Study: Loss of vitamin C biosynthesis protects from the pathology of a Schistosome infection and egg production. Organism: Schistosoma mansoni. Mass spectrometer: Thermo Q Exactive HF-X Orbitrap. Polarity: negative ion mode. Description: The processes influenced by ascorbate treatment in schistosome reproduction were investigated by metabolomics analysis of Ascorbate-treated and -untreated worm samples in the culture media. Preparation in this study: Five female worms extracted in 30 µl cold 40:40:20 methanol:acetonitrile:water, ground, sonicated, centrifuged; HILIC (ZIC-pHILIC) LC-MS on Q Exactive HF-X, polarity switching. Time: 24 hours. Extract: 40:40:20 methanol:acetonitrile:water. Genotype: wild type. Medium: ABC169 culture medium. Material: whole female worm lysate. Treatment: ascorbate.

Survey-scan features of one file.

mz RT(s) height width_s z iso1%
163.040 362 2.6e5 17 - -
159.066 362 2.1e5 25 - -
157.062 362 1.7e5 16 - -
113.061 362 1.6e5 34 - -
232.033 363 1.7e6 35 - -
232.013 363 1.4e6 32 - -
139.043 363 1.0e6 14 - -
351.102 363 9.1e5 8 1 14
226.012 363 9.1e5 36 - -
116.035 363 4.7e5 42 - -
273.125 363 4.2e5 10 - -
387.079 363 4.1e5 9 - -
228.010 363 3.2e5 23 - -
447.090 363 3.1e5 14 - -
157.051 363 2.5e5 16 - -
184.984 363 2.5e5 58 - -
389.076 363 2.2e5 3 - -
238.109 363 1.9e5 26 - -
92.930 363 1.8e5 20 - -
112.896 363 1.6e5 18 - -
137.072 363 1.6e5 8 - -
118.969 363 1.5e5 16 - -
199.073 363 1.3e5 12 - -
283.192 363 1.3e5 7 - -
187.003 363 1.1e5 9 - -
173.045 363 1.1e5 10 - -
402.117 364 1.4e6 19 1 16
130.957 364 8.6e5 32 - -
169.834 364 7.4e5 10 - -
167.837 364 7.1e5 23 - -
103.022 364 4.6e5 35 - -
364.155 364 2.5e5 15 - -
224.166 364 2.1e5 34 - -
87.027 364 2.1e5 27 - -
211.084 364 1.7e5 18 - -
130.005 364 1.4e5 8 - -
389.125 364 1.3e5 15 - -
293.176 364 1.3e5 28 - -
305.081 364 1.1e5 8 - -
208.935 366 1.3e6 16 - -
